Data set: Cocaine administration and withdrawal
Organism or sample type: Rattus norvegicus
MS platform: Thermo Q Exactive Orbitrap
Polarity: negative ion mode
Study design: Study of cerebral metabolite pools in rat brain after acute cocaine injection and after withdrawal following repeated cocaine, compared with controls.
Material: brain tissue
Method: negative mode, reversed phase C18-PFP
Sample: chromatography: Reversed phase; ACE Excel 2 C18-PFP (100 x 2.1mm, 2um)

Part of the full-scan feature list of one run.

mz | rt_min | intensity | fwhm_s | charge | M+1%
121.1 | 0.68 | 3.0e4 | 2 | - | -
380.2 | 0.68 | 2.9e4 | 2 | - | -
368.9 | 0.68 | 2.7e4 | 2 | - | -
369.9 | 0.68 | 2.6e4 | 4 | - | -
432.9 | 0.68 | 2.4e4 | 4 | - | -
257.1 | 0.68 | 1.7e4 | 2 | - | -
590.7 | 0.68 | 1.5e4 | 4 | - | -
890.7 | 0.68 | 1.5e4 | 3 | - | -
264.1 | 0.68 | 1.5e4 | 3 | - | -
686.0 | 0.68 | 1.3e4 | 2 | - | -
533.9 | 0.68 | 9.5e3 | 1 | - | -
363.0 | 0.69 | 3.2e4 | 4 | - | -
752.9 | 0.69 | 3.0e4 | 5 | - | -
189.1 | 0.69 | 2.7e4 | 3 | - | -
584.9 | 0.69 | 2.5e4 | 5 | - | -
355.1 | 0.69 | 2.4e4 | 7 | - | -
205.1 | 0.69 | 2.0e4 | 5 | - | -
936.5 | 0.69 | 2.0e4 | 2 | - | -
272.9 | 0.69 | 2.0e4 | 2 | - | -
914.5 | 0.69 | 1.7e4 | 1 | - | -
710.2 | 0.69 | 1.4e4 | 2 | - | -
887.9 | 0.69 | 1.3e4 | 2 | - | -
265.1 | 0.69 | 1.1e4 | 3 | - | -
859.9 | 0.69 | 1.1e4 | 2 | - | -
920.7 | 0.70 | 3.7e4 | 2 | - | -
737.0 | 0.70 | 2.9e4 | 2 | - | -
898.4 | 0.70 | 2.6e4 | 3 | - | -
867.6 | 0.70 | 1.3e4 | 2 | - | -
470.2 | 0.70 | 1.1e4 | 1 | - | -
97.0 | 0.70 | 9.9e3 | 2 | - | -
889.0 | 0.70 | 2.7e4 | 3 | - | -
875.9 | 0.70 | 2.2e4 | 2 | - | -
720.9 | 0.70 | 1.9e4 | 5 | - | -
872.8 | 0.70 | 1.4e4 | 2 | 1 | 79
672.3 | 0.70 | 5.3e3 | 2 | - | -
844.6 | 0.71 | 2.7e4 | 3 | - | -
531.1 | 0.71 | 2.5e4 | 2 | 1 | 33
503.6 | 0.71 | 1.9e4 | 2 | - | -
140.0 | 0.71 | 1.0e4 | 4 | - | -
321.9 | 0.72 | 3.5e4 | 3 | - | -
700.8 | 0.72 | 1.8e4 | 2 | 1 | 45
856.7 | 0.72 | 1.7e4 | 3 | - | -
291.0 | 0.72 | 1.4e4 | 3 | - | -
707.1 | 0.72 | 1.1e4 | 2 | - | -
869.2 | 0.72 | 6.6e3 | 5 | - | -
672.9 | 0.72 | 5.4e3 | 3 | - | -
221.1 | 0.72 | 2.3e4 | 5 | - | -
323.1 | 0.72 | 1.7e4 | 5 | - | -
533.0 | 0.72 | 1.7e4 | 2 | - | -
874.9 | 0.72 | 1.7e4 | 2 | - | -
612.0 | 0.72 | 7.8e3 | 2 | - | -
696.0 | 0.72 | 7.8e3 | 2 | - | -
246.9 | 0.72 | 6.4e3 | 3 | - | -
438.0 | 0.72 | 5.6e3 | 3 | - | -
561.9 | 0.73 | 3.7e4 | 2 | - | -
219.4 | 0.73 | 1.1e4 | 3 | - | -
529.3 | 0.73 | 7.8e3 | 2 | - | -
845.0 | 0.74 | 2.1e4 | 2 | 1 | 33
394.1 | 0.74 | 1.8e4 | 2 | - | -
100.0 | 0.74 | 1.7e4 | 3 | - | -
484.9 | 0.74 | 1.7e4 | 4 | - | -
386.3 | 0.74 | 1.4e4 | 3 | - | -
142.1 | 0.74 | 8.9e3 | 3 | - | -
215.1 | 0.74 | 6.7e3 | 4 | - | -
220.0 | 0.75 | 3.7e4 | 3 | - | -
440.9 | 0.75 | 2.7e4 | 2 | 1 | 16
369.2 | 0.75 | 5.7e3 | 3 | - | -
233.2 | 0.76 | 1.5e4 | 2 | - | -
445.9 | 0.76 | 8.5e3 | 2 | - | -
538.2 | 0.76 | 6.7e3 | 3 | - | -
499.1 | 0.76 | 5.8e3 | 2 | - | -
448.2 | 0.76 | 5.4e3 | 4 | - | -
144.1 | 0.77 | 2.1e4 | 2 | - | -
419.9 | 0.77 | 9.9e3 | 3 | - | -
228.1 | 0.77 | 9.9e3 | 3 | - | -
230.2 | 0.77 | 7.8e3 | 4 | - | -
412.0 | 0.77 | 6.7e3 | 2 | - | -
242.2 | 0.77 | 5.8e3 | 5 | - | -
474.0 | 0.77 | 5.6e3 | 3 | - | -
278.1 | 0.78 | 1.8e4 | 3 | - | -
420.9 | 0.78 | 6.9e3 | 2 | - | -
648.1 | 0.78 | 6.5e3 | 3 | - | -
479.0 | 0.78 | 6.5e3 | 3 | - | -
466.2 | 0.78 | 5.5e3 | 3 | - | -
299.1 | 0.78 | 2.5e4 | 3 | 1 | 24
251.1 | 0.78 | 2.2e4 | 2 | - | -
316.2 | 0.78 | 2.2e4 | 2 | - | -
531.7 | 0.78 | 1.3e4 | 2 | - | -
351.1 | 0.78 | 1.0e4 | 3 | - | -
196.1 | 0.78 | 8.3e3 | 2 | - | -
464.1 | 0.78 | 7.1e3 | 2 | - | -
605.1 | 0.78 | 5.5e3 | 4 | - | -
239.2 | 0.79 | 1.1e4 | 3 | - | -
407.4 | 0.79 | 9.9e3 | 4 | - | -
449.4 | 0.79 | 7.8e3 | 3 | - | -
658.1 | 0.80 | 2.5e4 | 4 | 1 | 24
756.9 | 0.80 | 1.2e4 | 3 | - | -
548.4 | 0.80 | 7.5e3 | 4 | - | -
262.1 | 0.80 | 7.0e3 | 3 | - | -
335.2 | 0.81 | 3.0e4 | 2 | 1 | 18
383.2 | 0.81 | 2.9e4 | 2 | 1 | 23
601.2 | 0.81 | 2.4e4 | 3 | 1 | 23
425.1 | 0.81 | 2.4e4 | 2 | - | -
174.1 | 0.81 | 2.2e4 | 3 | - | -
844.8 | 0.81 | 1.3e4 | 1 | - | -
760.2 | 0.81 | 8.7e3 | 2 | 1 | 49
424.2 | 0.81 | 8.4e3 | 3 | - | -
720.0 | 0.81 | 5.6e3 | 1 | - | -
714.2 | 0.81 | 5.3e3 | 2 | - | -
892.9 | 0.81 | 3.3e4 | 2 | 1 | 51
201.1 | 0.81 | 1.1e4 | 2 | - | -
181.1 | 0.81 | 1.1e4 | 3 | - | -
886.1 | 0.81 | 9.1e3 | 2 | 1 | 45
321.2 | 0.81 | 7.7e3 | 2 | - | -
372.1 | 0.81 | 7.0e3 | 4 | - | -
950.9 | 0.81 | 6.8e3 | 2 | 1 | 25
442.9 | 0.81 | 6.1e3 | 3 | - | -
719.1 | 0.81 | 5.5e3 | 2 | - | -
564.5 | 0.82 | 7.2e3 | 2 | - | -
238.1 | 0.82 | 5.3e3 | 6 | - | -
194.0 | 0.83 | 1.2e4 | 5 | - | -
292.2 | 0.83 | 6.4e3 | 3 | - | -
127.0 | 0.83 | 6.1e3 | 2 | - | -
168.1 | 0.83 | 5.3e3 | 2 | - | -
325.2 | 0.83 | 1.2e4 | 2 | 1 | 17
647.0 | 0.83 | 7.8e3 | 2 | - | -
196.1 | 0.83 | 6.6e3 | 2 | - | -
334.1 | 0.83 | 6.2e3 | 2 | - | -
266.0 | 0.84 | 2.6e4 | 2 | - | -
236.1 | 0.84 | 2.3e4 | 2 | - | -
206.1 | 0.84 | 1.0e4 | 2 | - | -
215.1 | 0.84 | 7.9e3 | 2 | - | -
327.1 | 0.84 | 5.9e3 | 2 | - | -
359.1 | 0.85 | 2.9e4 | 2 | 1 | 22
782.0 | 0.85 | 6.7e3 | 2 | - | -
970.2 | 0.85 | 5.2e3 | 2 | 1 | 37
763.2 | 0.86 | 2.3e4 | 7 | 1 | 28
845.1 | 0.86 | 8.0e3 | 2 | - | -
710.9 | 0.87 | 1.9e4 | 2 | 1 | 38
604.9 | 0.87 | 1.6e4 | 2 | - | -
839.2 | 0.87 | 1.2e4 | 6 | 1 | 37
820.1 | 0.87 | 1.0e4 | 5 | - | -
545.3 | 0.87 | 7.8e3 | 3 | - | -
587.1 | 0.87 | 7.2e3 | 3 | - | -
534.0 | 0.87 | 7.1e3 | 3 | - | -
832.2 | 0.87 | 6.8e3 | 2 | 1 | 35
387.0 | 0.87 | 2.7e4 | 2 | 1 | 16
533.8 | 0.87 | 1.4e4 | 3 | - | -
262.1 | 0.87 | 1.3e4 | 2 | - | -
455.9 | 0.87 | 1.3e4 | 2 | 1 | 34
245.2 | 0.87 | 9.8e3 | 2 | - | -
178.2 | 0.87 | 6.8e3 | 3 | - | -
172.1 | 0.88 | 1.3e4 | 2 | - | -
414.0 | 0.88 | 7.6e3 | 3 | - | -
208.1 | 0.88 | 6.2e3 | 7 | - | -
838.2 | 0.88 | 5.7e3 | 3 | - | -
287.2 | 0.89 | 5.4e3 | 2 | - | -
318.2 | 0.90 | 6.6e3 | 2 | 1 | 35
280.1 | 0.90 | 5.3e3 | 2 | - | -
260.1 | 0.91 | 7.1e3 | 2 | - | -
668.1 | 0.91 | 1.3e4 | 2 | - | -
540.2 | 0.91 | 8.2e3 | 2 | 1 | 15
461.1 | 0.91 | 6.4e3 | 3 | - | -
199.1 | 0.92 | 1.4e4 | 3 | - | -
333.1 | 0.92 | 1.2e4 | 2 | 1 | 29
297.2 | 0.92 | 7.3e3 | 3 | 1 | 20
482.3 | 0.92 | 7.2e3 | 2 | 1 | 22
346.2 | 0.93 | 1.1e4 | 2 | - | -
612.2 | 0.93 | 7.9e3 | 2 | 1 | 23
647.1 | 0.93 | 6.3e3 | 3 | - | -
393.1 | 0.94 | 2.0e4 | 2 | 1 | 19
265.2 | 0.94 | 1.8e4 | 2 | - | -
904.2 | 0.94 | 7.6e3 | 3 | 1 | 50
435.1 | 0.94 | 5.8e3 | 3 | - | -
867.1 | 0.94 | 1.7e4 | 3 | - | -
357.1 | 0.94 | 1.6e4 | 2 | - | -
263.1 | 0.94 | 1.1e4 | 2 | - | -
290.1 | 0.94 | 5.7e3 | 2 | 1 | 24
522.0 | 0.95 | 1.1e4 | 2 | - | -
949.2 | 0.95 | 8.6e3 | 2 | 1 | 53
480.1 | 0.95 | 7.4e3 | 2 | 1 | 33
187.1 | 0.96 | 1.4e4 | 2 | - | -
589.1 | 0.96 | 1.3e4 | 1 | 1 | 23
167.0 | 0.96 | 1.0e4 | 3 | - | -
150.1 | 0.96 | 8.7e3 | 4 | - | -
123.0 | 0.96 | 7.4e3 | 2 | - | -
205.1 | 0.96 | 7.0e3 | 3 | - | -
502.0 | 0.96 | 5.7e3 | 3 | - | -
971.2 | 0.96 | 5.4e3 | 2 | - | -
544.0 | 0.97 | 7.9e3 | 2 | - | -
372.1 | 0.98 | 2.8e4 | 2 | 1 | 20
245.1 | 0.98 | 1.6e4 | 2 | 1 | 16
487.1 | 0.98 | 7.3e3 | 2 | - | -
243.1 | 0.98 | 1.6e4 | 2 | - | -
873.6 | 0.98 | 6.1e3 | 2 | 1 | 40
413.2 | 0.99 | 1.6e4 | 4 | - | -
872.8 | 0.99 | 1.3e4 | 2 | 1 | 37
767.0 | 0.99 | 1.1e4 | 5 | 1 | 38
441.3 | 0.99 | 7.1e3 | 4 | - | -
342.2 | 0.99 | 5.3e3 | 2 | - | -
111.0 | 1.00 | 2.0e4 | 2 | - | -
147.1 | 1.00 | 1.6e4 | 3 | - | -
249.0 | 1.01 | 1.0e4 | 3 | - | -
925.2 | 1.02 | 2.0e4 | 11 | 1 | 38
865.0 | 1.02 | 6.7e3 | 3 | - | -
299.1 | 1.02 | 6.2e3 | 4 | - | -
300.0 | 1.02 | 9.6e3 | 3 | 1 | 28
196.0 | 1.03 | 1.7e4 | 2 | - | -
262.1 | 1.03 | 1.1e4 | 2 | - | -
230.2 | 1.03 | 9.7e3 | 2 | - | -
195.1 | 1.03 | 8.3e3 | 4 | - | -
330.2 | 1.03 | 6.1e3 | 2 | - | -
331.1 | 1.03 | 5.7e3 | 3 | - | -
631.1 | 1.04 | 2.7e4 | 2 | 1 | 37
397.1 | 1.04 | 1.9e4 | 2 | 1 | 17
154.1 | 1.04 | 1.1e4 | 3 | - | -
630.3 | 1.04 | 9.6e3 | 3 | - | -
337.1 | 1.04 | 7.1e3 | 3 | - | -
447.2 | 1.04 | 5.7e3 | 2 | 1 | 36
253.1 | 1.05 | 2.2e4 | 3 | - | -
121.0 | 1.05 | 1.8e4 | 5 | - | -
975.9 | 1.05 | 1.4e4 | 3 | 1 | 47
245.1 | 1.05 | 8.0e3 | 2 | - | -
533.1 | 1.05 | 1.7e4 | 3 | 1 | 23
145.0 | 1.05 | 1.3e4 | 3 | - | -
217.0 | 1.05 | 1.3e4 | 3 | 1 | 18
271.1 | 1.05 | 9.1e3 | 3 | 1 | 26
359.1 | 1.06 | 8.8e3 | 4 | 1 | 31
242.1 | 1.07 | 2.7e4 | 2 | 1 | 14
165.0 | 1.08 | 2.1e4 | 14 | 1 | 18
254.1 | 1.08 | 1.9e4 | 2 | - | -
767.1 | 1.09 | 8.9e3 | 3 | 1 | 35
849.0 | 1.09 | 6.2e3 | 7 | 1 | 34
269.1 | 1.11 | 1.8e4 | 2 | 1 | 13
309.2 | 1.12 | 6.0e3 | 2 | 1 | 34
865.0 | 1.12 | 5.8e3 | 4 | 1 | 48
286.0 | 1.12 | 9.1e3 | 2 | - | -
322.2 | 1.12 | 8.0e3 | 2 | 1 | 25
279.3 | 1.12 | 7.8e3 | 2 | - | -
346.1 | 1.13 | 2.6e4 | 2 | 1 | 19
577.2 | 1.13 | 1.6e4 | 3 | 1 | 22
632.1 | 1.13 | 7.8e3 | 2 | 1 | 33
553.0 | 1.13 | 6.8e3 | 3 | - | -
276.1 | 1.14 | 2.3e4 | 4 | - | -
355.1 | 1.14 | 1.5e4 | 3 | 1 | 21
300.2 | 1.14 | 6.8e3 | 4 | - | -
233.1 | 1.15 | 1.4e4 | 2 | 1 | 13
361.1 | 1.17 | 7.5e3 | 2 | - | -
929.0 | 1.17 | 6.3e3 | 2 | 1 | 30
494.3 | 1.18 | 3.1e4 | 2 | 1 | 19
359.2 | 1.18 | 1.8e4 | 2 | 1 | 20
161.0 | 1.18 | 1.2e4 | 4 | - | -
329.1 | 1.18 | 7.4e3 | 7 | - | -
287.1 | 1.18 | 6.5e3 | 2 | - | -
187.1 | 1.18 | 5.9e3 | 3 | - | -
413.2 | 1.19 | 1.0e4 | 3 | - | -
216.1 | 1.19 | 9.6e3 | 3 | - | -
358.1 | 1.21 | 2.1e4 | 4 | - | -
191.1 | 1.24 | 1.2e4 | 4 | - | -
235.0 | 1.24 | 8.9e3 | 4 | - | -
446.9 | 1.25 | 2.4e4 | 3 | 1 | 31
236.1 | 1.25 | 2.0e4 | 3 | 1 | 17
469.2 | 1.25 | 7.0e3 | 3 | 1 | 36
299.1 | 1.25 | 6.2e3 | 2 | - | -
162.1 | 1.25 | 6.0e3 | 2 | - | -
277.2 | 1.25 | 5.3e3 | 4 | - | -
466.0 | 1.25 | 2.1e4 | 2 | 1 | 19
206.1 | 1.25 | 1.8e4 | 3 | - | -
485.1 | 1.25 | 7.2e3 | 3 | - | -
971.0 | 1.26 | 6.7e3 | 3 | - | -
243.1 | 1.28 | 2.8e4 | 2 | 1 | 14
494.3 | 1.28 | 1.7e4 | 3 | - | -
461.2 | 1.28 | 1.1e4 | 2 | 1 | 22
230.2 | 1.28 | 5.6e3 | 3 | - | -
335.1 | 1.29 | 1.5e4 | 2 | 1 | 21
575.3 | 1.30 | 2.4e4 | 3 | 1 | 20
342.2 | 1.30 | 1.7e4 | 2 | - | -
215.1 | 1.30 | 7.4e3 | 2 | - | -
901.3 | 1.30 | 6.0e3 | 2 | - | -
395.2 | 1.30 | 5.5e3 | 3 | - | -
398.2 | 1.31 | 1.5e4 | 2 | 1 | 32
137.1 | 1.31 | 1.1e4 | 2 | - | -
504.2 | 1.31 | 8.3e3 | 2 | 1 | 31
275.2 | 1.31 | 7.6e3 | 2 | - | -
273.1 | 1.32 | 3.2e4 | 2 | - | -
370.1 | 1.33 | 1.4e4 | 2 | 1 | 25
510.1 | 1.33 | 7.6e3 | 3 | 1 | 29
300.1 | 1.33 | 6.5e3 | 3 | - | -
656.3 | 1.33 | 2.8e4 | 2 | 1 | 16
733.3 | 1.33 | 7.3e3 | 2 | 1 | 25
364.2 | 1.33 | 6.6e3 | 2 | - | -
883.8 | 1.34 | 7.4e3 | 3 | 1 | 61
515.0 | 1.34 | 7.1e3 | 1 | 1 | 18
491.3 | 1.34 | 5.7e3 | 3 | 1 | 23
379.2 | 1.34 | 5.5e3 | 2 | - | -
224.1 | 1.35 | 2.6e4 | 2 | - | -
841.6 | 1.35 | 2.2e4 | 3 | 1 | 5
503.0 | 1.35 | 1.3e4 | 2 | - | -
820.4 | 1.35 | 1.0e4 | 2 | - | -
148.1 | 1.35 | 8.7e3 | 2 | - | -
841.3 | 1.36 | 1.7e4 | 3 | - | -
399.2 | 1.36 | 1.0e4 | 2 | - | -
930.0 | 1.36 | 9.6e3 | 3 | - | -
188.1 | 1.36 | 8.6e3 | 3 | - | -
581.3 | 1.36 | 6.8e3 | 2 | 1 | 31
116.1 | 1.36 | 5.5e3 | 3 | - | -
401.2 | 1.36 | 3.1e4 | 2 | 1 | 25
358.2 | 1.36 | 1.9e4 | 2 | 1 | 35
266.2 | 1.36 | 1.6e4 | 2 | 1 | 22
922.4 | 1.36 | 1.3e4 | 4 | 1 | 53
158.3 | 1.36 | 6.2e3 | 2 | - | -
274.1 | 1.37 | 2.0e4 | 2 | 1 | 20
661.9 | 1.37 | 1.6e4 | 1 | 1 | 30
966.5 | 1.37 | 5.5e3 | 2 | - | -
340.2 | 1.37 | 5.5e3 | 2 | - | -
521.2 | 1.38 | 1.6e4 | 3 | - | -
352.2 | 1.38 | 8.6e3 | 2 | 1 | 23
433.3 | 1.38 | 8.2e3 | 2 | - | -
237.1 | 1.38 | 7.3e3 | 2 | - | -
459.2 | 1.38 | 6.3e3 | 2 | - | -
481.0 | 1.39 | 1.1e4 | 2 | - | -
519.9 | 1.39 | 1.0e4 | 2 | - | -
573.9 | 1.39 | 7.6e3 | 3 | - | -
384.2 | 1.39 | 6.7e3 | 2 | - | -
272.2 | 1.39 | 6.6e3 | 4 | - | -
482.0 | 1.39 | 6.3e3 | 1 | - | -
269.2 | 1.39 | 6.0e3 | 2 | - | -
513.1 | 1.39 | 5.3e3 | 3 | - | -
155.1 | 1.39 | 1.7e4 | 2 | 1 | 14
341.0 | 1.39 | 8.4e3 | 2 | - | -
306.1 | 1.39 | 7.9e3 | 2 | - | -
200.2 | 1.39 | 7.2e3 | 2 | - | -
264.0 | 1.39 | 6.4e3 | 3 | 1 | 26
351.2 | 1.39 | 6.3e3 | 2 | - | -
445.2 | 1.39 | 5.6e3 | 2 | - | -
495.1 | 1.39 | 5.5e3 | 2 | - | -
386.2 | 1.40 | 3.0e4 | 2 | 1 | 12
423.2 | 1.40 | 1.7e4 | 4 | - | -
424.1 | 1.40 | 1.3e4 | 2 | 1 | 19
409.2 | 1.40 | 8.9e3 | 2 | - | -
370.2 | 1.40 | 7.6e3 | 2 | - | -
412.1 | 1.40 | 5.4e3 | 2 | - | -
179.0 | 1.41 | 2.6e4 | 2 | 1 | 17
329.1 | 1.41 | 2.6e4 | 2 | 1 | 22
461.2 | 1.41 | 1.1e4 | 3 | - | -
553.9 | 1.41 | 1.1e4 | 2 | 1 | 26
344.1 | 1.41 | 1.1e4 | 3 | - | -
173.1 | 1.41 | 6.1e3 | 2 | - | -
381.2 | 1.41 | 3.4e4 | 2 | 1 | 25
404.1 | 1.41 | 1.5e4 | 2 | - | -
298.2 | 1.41 | 7.1e3 | 2 | - | -
310.1 | 1.42 | 2.0e4 | 2 | 1 | 19
116.1 | 1.43 | 1.5e4 | 2 | - | -
146.2 | 1.43 | 9.8e3 | 2 | - | -
829.5 | 1.43 | 5.9e3 | 3 | - | -
342.1 | 1.43 | 5.6e3 | 2 | - | -
374.1 | 1.43 | 2.9e4 | 2 | - | -
380.3 | 1.43 | 2.5e4 | 2 | - | -
302.1 | 1.43 | 2.1e4 | 2 | - | -
476.1 | 1.43 | 1.1e4 | 2 | 1 | 29
231.2 | 1.43 | 9.6e3 | 2 | - | -
197.1 | 1.43 | 6.5e3 | 19 | - | -
371.2 | 1.43 | 6.4e3 | 3 | - | -
376.2 | 1.43 | 5.3e3 | 2 | - | -
257.1 | 1.44 | 2.5e4 | 2 | 1 | 19
435.1 | 1.44 | 1.7e4 | 2 | - | -
422.3 | 1.44 | 1.2e4 | 3 | - | -
160.1 | 1.44 | 9.7e3 | 2 | - | -
351.1 | 1.44 | 5.7e3 | 6 | - | -
622.3 | 1.44 | 5.3e3 | 2 | - | -
290.1 | 1.45 | 1.8e4 | 2 | 1 | 20
454.2 | 1.45 | 1.6e4 | 2 | 1 | 26
389.1 | 1.45 | 7.9e3 | 3 | 1 | 30
483.9 | 1.46 | 1.2e4 | 3 | 1 | 46
317.2 | 1.46 | 9.4e3 | 2 | - | -
769.0 | 1.46 | 6.6e3 | 5 | 1 | 54
494.8 | 1.46 | 2.6e4 | 2 | 1 | 33
224.1 | 1.46 | 1.7e4 | 2 | - | -
453.2 | 1.46 | 1.7e4 | 3 | - | -
272.2 | 1.46 | 1.0e4 | 2 | - | -
506.2 | 1.46 | 6.8e3 | 2 | - | -
473.0 | 1.46 | 6.8e3 | 2 | 1 | 50
355.2 | 1.46 | 5.7e3 | 2 | - | -
394.1 | 1.47 | 8.4e3 | 2 | - | -
465.2 | 1.48 | 1.1e4 | 2 | - | -
400.2 | 1.48 | 9.5e3 | 3 | 1 | 31
324.2 | 1.49 | 2.7e4 | 2 | 1 | 26
221.2 | 1.49 | 2.7e4 | 2 | - | -
167.0 | 1.49 | 2.4e4 | 4 | 1 | 15
219.1 | 1.49 | 1.0e4 | 2 | - | -
541.0 | 1.49 | 7.5e3 | 2 | 1 | 38
301.2 | 1.49 | 1.2e4 | 2 | - | -
141.1 | 1.49 | 9.7e3 | 2 | 1 | 14
330.1 | 1.49 | 8.4e3 | 2 | - | -
289.2 | 1.49 | 5.9e3 | 2 | - | -
235.2 | 1.49 | 5.9e3 | 2 | - | -
650.1 | 1.49 | 5.5e3 | 2 | 1 | 43
216.1 | 1.50 | 2.8e4 | 2 | 1 | 18
350.1 | 1.50 | 1.9e4 | 4 | - | -
259.2 | 1.50 | 1.7e4 | 2 | - | -
